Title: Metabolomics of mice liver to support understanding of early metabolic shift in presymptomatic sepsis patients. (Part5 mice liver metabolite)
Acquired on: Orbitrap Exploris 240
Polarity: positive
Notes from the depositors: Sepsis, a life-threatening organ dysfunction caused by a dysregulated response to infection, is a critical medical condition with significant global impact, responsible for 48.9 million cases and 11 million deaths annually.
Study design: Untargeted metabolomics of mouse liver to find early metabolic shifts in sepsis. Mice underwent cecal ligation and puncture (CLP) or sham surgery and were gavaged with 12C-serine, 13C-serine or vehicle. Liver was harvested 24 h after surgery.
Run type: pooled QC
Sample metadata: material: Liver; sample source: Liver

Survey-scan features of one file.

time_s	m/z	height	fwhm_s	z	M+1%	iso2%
474	244.206	4.0e5	3	-	-	-
474	226.951	2.4e5	58	-	-	-
475	308.186	3.8e5	3	-	-	-
475	123.117	2.0e5	37	-	-	-
476	202.180	7.1e5	3	-	-	-
476	266.139	4.0e5	3	-	-	-
476	197.154	2.7e5	21	-	-	-
476	141.102	1.8e5	51	-	-	-
477	242.211	4.4e5	3	-	-	-
477	620.292	8.3e5	3	-	-	-
477	269.174	2.0e5	4	-	-	-
477	183.174	1.6e5	10	-	-	-
477	193.159	1.5e5	7	-	-	-
478	225.149	1.4e6	3	-	-	-
478	396.274	3.2e5	3	-	-	-
479	139.148	1.4e6	3	-	-	-
479	179.107	6.4e5	3	-	-	-
479	97.101	5.6e5	3	-	-	-
479	177.127	4.9e5	3	-	-	-
479	277.179	3.3e5	3	-	-	-
479	187.148	2.6e5	3	-	-	-
479	311.185	2.0e5	3	-	-	-
479	100.076	1.8e5	3	-	-	-
479	118.979	1.5e5	3	-	-	-
479	447.346	1.3e5	5	-	-	-
479	249.185	6.5e5	5	-	-	-
479	309.204	6.0e5	4	-	-	-
479	427.317	3.4e5	3	-	-	-
479	205.159	2.4e5	5	-	-	-
479	207.174	1.7e5	4	-	-	-
479	217.143	1.7e5	7	-	-	-
479	173.078	1.5e5	6	-	-	-
480	213.185	2.0e5	16	-	-	-
480	116.107	1.6e5	7	-	-	-
481	225.196	1.3e6	3	-	-	-
481	209.154	1.2e6	3	-	-	-
481	228.269	7.2e5	3	-	-	-
481	339.214	3.1e5	3	-	-	-
481	213.148	3.0e5	13	-	-	-
481	382.837	2.4e5	57	-	-	-
481	369.384	3.5e5	16	-	-	-
481	267.195	2.8e5	12	-	-	-
481	181.122	2.7e5	10	-	-	-
481	285.206	2.7e5	6	-	-	-
482	295.190	4.0e5	3	-	-	-
482	198.185	3.8e5	4	-	-	-
482	446.239	3.8e5	3	-	-	-
482	299.062	3.4e5	9	-	-	-
482	297.242	2.5e5	3	-	-	-
482	279.232	2.2e5	6	-	-	-
482	313.077	2.0e5	5	-	-	-
483	361.327	8.3e5	20	-	-	-
483	376.298	6.6e5	21	-	-	-
483	419.316	1.9e5	77	-	-	-
483	288.922	1.3e5	5	-	-	-
484	288.290	1.0e6	5	-	-	-
484	227.201	6.5e5	4	-	-	-
484	384.274	3.3e5	5	-	-	-
484	210.185	2.2e5	3	-	-	-
484	349.259	1.5e5	6	-	-	-
484	196.170	1.4e5	64	-	-	-
484	332.161	1.4e5	18	-	-	-
484	302.269	1.4e6	3	-	-	-
484	437.194	1.2e6	3	-	-	-
484	119.086	8.4e5	3	-	-	-
484	446.254	7.8e5	3	-	-	-
484	460.270	4.4e5	3	-	-	-
484	319.175	3.3e5	4	-	-	-
484	223.169	2.5e5	16	-	-	-
484	683.294	2.0e5	48	-	-	-
484	685.436	1.9e5	46	-	-	-
484	217.106	1.6e5	24	-	-	-
484	118.979	1.6e5	43	-	-	-
484	203.081	1.6e5	18	-	-	-
484	183.138	1.5e5	7	-	-	-
484	115.075	1.4e5	5	-	-	-
484	97.101	1.4e5	3	-	-	-
485	616.177	9.4e5	3	-	-	-
485	219.138	7.9e5	3	-	-	-
485	184.170	3.9e5	3	-	-	-
485	173.154	3.8e5	4	-	-	-
485	271.188	3.2e5	5	-	-	-
485	115.112	1.9e5	3	-	-	-
486	254.211	4.6e5	4	-	-	-
486	620.363	3.9e5	3	-	-	-
487	381.298	5.0e5	60	-	-	-
487	225.185	1.6e5	38	-	-	-
487	344.228	1.5e5	49	-	-	-
487	214.253	4.3e5	4	-	-	-
487	217.122	3.4e5	5	-	-	-
487	283.188	3.0e5	3	-	-	-
487	193.159	2.1e5	5	-	-	-
488	189.112	7.6e5	3	-	-	-
488	129.055	7.4e5	3	-	-	-
488	143.070	4.0e5	3	-	-	-
488	331.217	3.0e5	4	-	-	-
488	111.044	2.9e5	3	-	-	-
488	377.301	1.9e5	18	-	-	-
488	225.128	1.8e5	3	-	-	-
488	226.217	1.7e5	3	-	-	-
